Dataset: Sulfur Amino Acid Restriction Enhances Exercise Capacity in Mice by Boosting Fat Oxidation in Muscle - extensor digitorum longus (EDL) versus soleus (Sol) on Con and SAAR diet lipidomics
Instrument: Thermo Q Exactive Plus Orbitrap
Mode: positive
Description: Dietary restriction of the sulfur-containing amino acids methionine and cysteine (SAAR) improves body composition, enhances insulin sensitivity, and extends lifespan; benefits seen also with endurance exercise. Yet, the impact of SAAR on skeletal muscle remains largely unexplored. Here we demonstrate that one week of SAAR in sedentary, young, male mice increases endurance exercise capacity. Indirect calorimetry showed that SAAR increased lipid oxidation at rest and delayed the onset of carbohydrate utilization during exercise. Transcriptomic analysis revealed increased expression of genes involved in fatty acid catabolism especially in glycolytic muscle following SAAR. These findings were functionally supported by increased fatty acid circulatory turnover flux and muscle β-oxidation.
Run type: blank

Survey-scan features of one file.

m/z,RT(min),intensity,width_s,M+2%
850.249,12.15,5.7e5,8,51
585.239,12.17,1.3e6,10,3
590.195,12.17,2.2e5,8,-
637.623,12.29,3.3e6,11,8
724.727,12.29,9.3e5,11,12
695.677,12.29,2.5e5,11,-
710.711,12.29,2.4e5,11,-
716.227,12.29,2.4e5,10,44
738.743,12.31,2.9e5,13,-
657.592,12.38,1.7e7,11,11
679.573,12.38,2.6e6,11,11
715.644,12.38,1.9e6,11,10
756.696,12.38,1.8e6,11,-
702.645,12.38,1.8e6,11,12
730.680,12.38,1.7e6,13,12
674.618,12.38,4.9e5,11,12
739.644,12.38,4.6e5,11,-
802.702,12.38,2.4e5,11,-
744.696,12.41,5.9e6,13,13
758.712,12.41,1.7e6,11,13
639.580,12.41,7.6e5,11,17
753.660,12.41,3.0e5,11,-
716.664,12.41,2.4e5,11,-
366.372,12.43,9.1e5,10,-
419.314,12.55,6.4e5,31,-
663.639,12.65,8.9e5,13,-
750.743,12.65,2.4e5,16,-
752.536,12.72,2.2e5,13,-
705.588,12.74,5.4e5,14,-
782.712,12.74,4.4e5,14,-
647.421,12.74,4.2e5,13,-
683.607,12.76,4.5e6,14,-
770.712,12.76,1.5e6,14,-
741.660,12.76,4.4e5,14,-
728.665,12.76,4.1e5,16,-
522.596,12.79,3.0e5,11,-
671.608,12.86,5.5e5,11,12
924.268,12.86,3.4e5,9,57
340.356,12.93,1.3e6,11,-
649.401,13.03,4.2e5,10,-
366.372,13.05,1.5e6,10,-
696.474,13.05,2.9e5,10,-
388.354,13.05,2.2e5,9,-
752.759,13.17,6.6e6,10,13
766.774,13.17,2.2e6,11,12
738.743,13.17,1.4e6,11,12
723.707,13.17,1.4e6,8,10
782.769,13.17,6.1e5,18,15
647.642,13.17,4.0e5,11,-
747.706,13.17,3.5e5,11,-
665.654,13.20,2.4e7,11,12
613.270,13.20,4.0e6,10,4
764.758,13.20,1.0e6,11,-
761.722,13.20,6.0e5,14,13
710.711,13.20,5.7e5,11,-
618.226,13.20,5.3e5,10,-
689.643,13.20,2.4e5,7,-
784.727,13.27,9.2e6,14,-
716.664,13.27,5.5e5,17,15
386.340,13.27,4.4e5,11,-
685.052,13.27,2.1e5,11,-
685.623,13.29,1.1e8,13,13
772.727,13.29,2.2e7,15,14
707.604,13.29,1.4e7,13,10
786.742,13.29,7.6e6,14,14
730.680,13.29,6.9e6,15,14
758.711,13.29,6.2e6,14,15
667.611,13.29,4.9e6,13,12
702.647,13.29,4.0e6,13,12
781.691,13.29,1.4e6,14,15
384.325,13.29,9.4e5,13,-
844.747,13.29,6.6e5,15,18
795.706,13.29,4.1e5,14,18
858.763,13.29,3.2e5,14,-
819.736,13.29,3.0e5,47,-
743.675,13.31,5.2e6,18,12
767.675,13.31,2.1e6,14,13
723.579,13.31,4.0e5,13,-
812.722,13.31,2.3e5,17,-
686.194,13.31,2.2e5,11,-
531.407,13.34,1.8e7,13,6
553.389,13.34,3.6e6,14,5
618.511,13.34,2.6e6,13,9
632.527,13.34,1.0e6,13,10
830.732,13.34,8.4e5,20,-
816.717,13.34,6.3e5,24,-
604.496,13.34,5.7e5,13,-
630.511,13.34,5.2e5,14,-
576.464,13.36,3.8e5,15,-
758.677,13.36,2.1e5,15,-
609.591,13.41,3.6e5,10,-
679.448,13.43,4.1e5,10,-
447.346,13.57,1.7e6,13,4
564.428,13.57,6.3e5,11,-
534.451,13.57,3.4e5,11,-
647.421,13.57,2.8e5,11,-
550.628,13.62,1.3e6,14,10
649.401,13.64,3.1e5,11,-
699.639,13.71,7.7e5,11,-
963.905,13.88,5.2e6,13,21
384.325,13.95,1.2e6,16,-
983.874,13.98,3.6e7,11,24
651.342,14.00,2.9e5,10,-
693.686,14.05,1.1e6,11,12
780.790,14.05,2.3e5,11,-
696.648,14.12,2.6e5,14,-
713.654,14.14,5.5e6,11,12
800.758,14.14,1.5e6,11,13
735.636,14.14,5.8e5,13,11
814.775,14.14,4.6e5,13,16
812.759,14.14,4.6e5,11,-
646.257,14.17,1.2e6,10,-
771.707,14.17,3.3e5,13,-
641.302,14.19,1.2e7,10,4
536.165,14.28,9.6e5,9,26
665.582,14.31,8.1e5,11,10
746.285,14.33,4.1e5,13,-
691.597,14.52,3.3e5,14,-
660.307,14.64,6.7e5,10,-
682.290,14.64,4.9e5,9,-
677.334,14.64,2.1e5,9,-
394.346,14.81,2.8e5,13,-
679.374,14.90,4.8e5,10,-
610.183,15.00,3.0e6,9,32
625.575,15.05,8.7e5,11,8
647.557,15.05,2.1e5,11,-
669.333,15.09,2.7e7,10,4
674.288,15.09,2.3e6,10,-
751.411,15.09,3.9e5,11,-
537.534,15.14,7.3e6,11,6
624.639,15.14,1.7e6,11,9
559.516,15.14,1.0e6,13,10
638.655,15.14,8.6e5,10,8
636.639,15.14,4.3e5,10,-
610.623,15.14,3.3e5,10,-
582.592,15.14,2.7e5,11,-
774.316,15.17,6.8e6,11,5
796.297,15.17,1.2e6,11,-
791.342,15.17,1.1e6,11,5
409.382,15.26,2.4e5,10,-
427.392,15.28,2.9e5,10,-
621.628,15.47,5.2e5,13,-
683.349,15.50,2.3e5,13,-
684.202,15.52,3.0e6,9,40
713.531,15.55,3.2e5,28,-
679.448,15.55,2.5e5,11,-
709.579,15.55,2.1e5,33,-
874.309,15.59,7.1e5,11,-
740.703,15.59,2.7e5,17,-
658.624,15.62,1.5e6,11,10
641.597,15.62,1.5e6,11,12
728.701,15.62,1.3e6,11,13
742.717,15.62,4.4e5,13,-
714.685,15.62,2.7e5,11,-
686.654,15.64,2.5e5,11,-
708.575,15.69,4.2e5,36,-
707.404,15.71,5.6e5,11,-
532.438,15.73,8.3e5,11,-
515.412,15.73,5.6e5,10,-
663.453,15.76,6.3e7,11,12
750.557,15.76,3.5e7,13,14
764.572,15.76,1.6e7,14,13
680.479,15.76,1.1e7,11,12
736.541,15.76,5.8e6,13,12
762.556,15.76,3.3e6,11,-
759.520,15.76,3.3e6,14,14
780.567,15.76,3.3e6,13,14
708.509,15.76,2.3e6,11,11
745.506,15.76,1.5e6,11,14
773.536,15.76,1.4e6,14,15
752.538,15.76,6.4e5,11,-
792.603,15.76,3.9e5,11,-
722.525,15.76,3.9e5,13,-
607.390,15.76,3.0e5,13,-
822.577,15.76,2.8e5,11,-
794.546,15.76,2.5e5,10,-
778.551,15.76,2.2e5,11,-
495.264,15.76,2.2e5,8,-
383.139,15.76,2.1e5,10,-
685.434,15.78,1.9e6,11,11
721.505,15.78,1.1e6,11,101
939.847,15.78,6.4e5,11,27
684.576,15.78,3.6e5,30,-
327.077,15.78,3.5e5,8,-
689.531,15.78,2.9e5,23,-
796.562,15.78,2.2e5,16,-
808.562,15.81,3.0e5,11,-
778.588,15.81,2.1e5,16,-
684.639,15.88,4.9e5,14,-
584.524,15.88,3.5e5,16,-
697.364,15.90,3.7e7,11,4
702.319,15.90,2.1e6,13,5
779.442,15.90,4.4e5,13,-
754.716,15.92,3.7e5,14,-
565.566,15.95,8.7e6,11,8
652.671,15.95,2.2e6,11,9
666.686,15.95,1.1e6,10,13
715.546,15.95,8.7e5,27,-
587.548,15.95,7.8e5,13,-
638.655,15.95,4.1e5,16,-
610.623,15.95,2.7e5,13,-
664.670,15.97,3.2e5,13,-
710.591,15.99,1.4e6,27,12
558.433,15.99,2.1e5,28,-
758.220,16.02,2.2e6,10,47
693.566,16.02,2.1e5,30,-
610.539,16.07,2.1e5,16,-
736.764,16.16,8.4e5,13,13
649.660,16.18,2.4e6,13,10
750.780,16.18,3.3e5,11,-
939.847,16.23,1.4e6,11,21
947.910,16.23,9.4e5,11,23
711.379,16.28,3.1e5,13,-
686.654,16.30,6.8e6,13,11
768.733,16.30,7.6e5,11,-
714.685,16.30,6.4e5,13,13
691.610,16.30,4.4e5,13,-
751.681,16.30,2.3e5,13,-
669.628,16.33,6.0e6,13,12
756.732,16.33,5.3e6,13,14
770.748,16.33,2.1e6,13,14
742.717,16.33,9.0e5,14,16
727.681,16.33,4.6e5,14,23
386.341,16.33,2.7e5,11,-
989.860,16.33,2.2e5,13,-
967.878,16.35,5.5e6,13,22
586.540,16.35,4.8e5,14,-
984.904,16.35,2.1e5,11,-
965.863,16.40,3.4e5,16,-
551.503,16.40,3.4e5,14,-
832.239,16.47,1.6e6,10,51
735.436,16.47,7.2e5,11,-
612.555,16.56,3.4e5,17,-
725.395,16.63,4.2e7,10,5
730.350,16.63,1.9e6,10,5
593.597,16.66,3.4e6,8,8
680.702,16.66,9.2e5,8,10
807.473,16.66,8.0e5,10,-
694.718,16.66,4.2e5,8,-
947.910,16.68,1.3e6,14,20
638.570,16.68,3.3e5,16,-
967.879,16.80,9.7e6,11,24
984.904,16.80,4.0e5,11,24
989.860,16.80,3.8e5,10,25
906.258,16.82,1.2e6,8,64
714.685,16.94,6.8e5,13,14
798.780,16.94,2.3e5,11,-
784.763,16.96,5.1e5,11,17
697.660,16.96,4.3e5,13,21
739.411,16.99,3.8e5,13,-
702.646,17.01,4.7e5,14,-
690.566,17.01,4.2e5,14,-
614.571,17.03,4.5e5,14,-
548.503,17.06,5.8e5,10,-
579.534,17.06,3.1e5,13,-
628.550,17.06,2.2e5,17,-
763.467,17.13,5.5e5,13,-
980.277,17.15,9.3e5,10,75
753.427,17.29,4.3e7,13,6
758.381,17.29,1.4e6,11,7
835.505,17.29,6.1e5,13,-
756.424,17.29,4.8e5,13,-
995.910,17.29,2.9e5,11,21
788.750,17.29,2.2e5,34,-
666.566,17.32,3.6e5,11,-
665.596,17.34,4.3e5,47,-
692.582,17.43,1.3e6,13,10
767.442,17.58,2.8e5,11,-
679.430,17.62,5.8e5,13,-
642.602,17.65,5.0e5,13,-
656.582,17.67,3.6e5,17,-
791.498,17.69,4.4e5,13,-
607.565,17.69,2.3e5,13,-
792.604,17.81,2.2e5,23,-
544.508,17.83,3.6e5,10,-
781.458,17.86,3.6e7,11,8
786.413,17.86,8.0e5,13,-
863.536,17.86,4.8e5,14,-
784.457,17.86,4.0e5,13,-
705.498,17.86,2.4e5,17,-
699.596,17.88,6.2e5,10,-
665.596,17.90,4.6e5,68,-
383.330,17.98,3.2e5,13,-
732.615,18.00,5.9e5,13,-
795.473,18.12,2.8e5,11,-
584.560,18.19,2.2e5,13,-
819.530,18.26,3.3e5,11,-
666.600,18.28,2.5e5,96,-
647.458,18.33,2.2e6,13,12
891.567,18.35,5.1e5,11,-
809.489,18.37,2.6e7,11,7
814.444,18.37,5.1e5,11,-
812.488,18.40,3.1e5,13,-
712.643,18.54,3.1e5,15,-
522.524,18.58,3.2e5,10,-
505.497,18.58,2.5e5,11,-
968.910,18.63,6.9e5,11,20
951.884,18.63,4.0e5,10,30
738.660,18.66,3.3e5,15,-
548.539,18.70,3.0e5,11,-
764.675,18.80,4.4e5,14,-
536.539,18.82,2.4e5,13,-
837.520,18.84,1.6e7,11,8
919.598,18.84,2.5e5,13,-
842.475,18.84,2.4e5,11,-
840.519,18.84,2.1e5,10,-
752.675,18.89,4.0e5,14,-
790.688,18.94,2.4e5,13,-
740.675,18.96,5.3e5,15,-
665.596,18.96,4.9e5,27,-
818.733,18.98,5.0e5,117,-
778.691,19.01,5.5e5,15,-
640.623,19.01,2.1e5,18,-
507.513,19.03,2.5e5,13,-
970.806,19.05,2.5e5,15,-
550.555,19.08,1.2e6,11,6
533.528,19.08,8.2e5,10,-
766.691,19.10,1.2e6,14,12
804.704,19.15,2.9e5,13,-
754.691,19.17,6.8e5,15,-
576.570,19.17,3.4e5,15,-
946.805,19.17,3.1e5,15,-
792.706,19.22,1.6e6,13,-
972.821,19.24,9.2e5,15,-
865.552,19.26,7.8e6,11,9
780.706,19.29,1.6e6,15,12
564.570,19.29,4.5e5,14,-
818.721,19.33,7.5e5,11,-
654.639,19.33,2.5e5,20,-
768.707,19.38,1.4e6,13,-
806.721,19.40,1.7e6,15,-
948.821,19.43,6.2e5,15,20
668.653,19.47,2.1e5,13,-
794.721,19.50,3.1e6,14,-
974.837,19.50,1.5e6,15,23
535.544,19.50,3.2e5,10,-
552.571,19.50,3.0e5,14,-
864.800,19.50,2.7e5,20,-
832.737,19.52,5.7e5,15,-
844.736,19.52,2.5e5,15,-
578.586,19.54,1.1e6,10,8
561.560,19.54,5.1e5,11,-
782.722,19.57,1.6e6,14,-
896.769,19.57,2.5e5,13,26
820.737,19.62,3.0e6,15,-
604.602,19.64,3.6e5,13,-
893.583,19.66,3.3e6,11,11
890.816,19.66,2.8e5,17,-
808.737,19.69,2.9e6,14,13
846.753,19.73,1.3e6,15,-
878.816,19.73,2.7e5,28,-
872.768,19.78,5.6e5,17,-
592.602,19.78,3.2e5,15,-
866.816,19.78,2.3e5,17,-
796.737,19.80,2.5e6,14,15
834.753,19.80,2.0e6,14,-
904.832,19.80,2.6e5,28,-
898.784,19.85,6.4e5,10,-
822.753,19.92,3.7e6,14,-
860.768,19.92,4.6e5,18,-
892.832,19.92,3.3e5,17,-
696.686,19.92,2.6e5,11,-
580.602,19.97,2.5e5,15,-
810.753,19.99,2.0e6,14,17
861.772,19.99,2.6e5,18,-
848.768,20.01,2.8e6,15,-
918.847,20.01,2.4e5,18,-
606.617,20.04,9.0e5,13,-
589.591,20.04,3.4e5,13,-
836.768,20.08,2.2e6,15,-
874.784,20.08,1.8e6,14,-
906.848,20.08,2.3e5,32,-
921.614,20.11,1.2e6,13,13
900.800,20.13,1.5e6,13,-
710.700,20.13,2.1e5,15,-
862.784,20.20,1.1e6,15,-
894.847,20.22,2.2e5,14,-
824.769,20.25,2.6e6,13,16
888.799,20.25,2.1e5,18,-
620.633,20.27,2.3e5,15,-
850.784,20.34,2.7e6,13,-
876.800,20.41,4.3e6,13,18
838.784,20.43,1.1e6,15,18
902.816,20.46,6.3e6,11,20
972.894,20.46,2.9e5,11,-
930.847,20.46,2.2e5,13,-
369.351,20.50,1.2e6,17,-
608.633,20.50,2.2e5,17,-
864.800,20.53,8.4e5,15,-
634.649,20.55,2.8e5,13,-
949.646,20.57,3.7e5,13,-
890.816,20.62,3.2e5,18,-
852.800,20.71,1.4e6,13,17
878.816,20.81,1.2e6,13,-
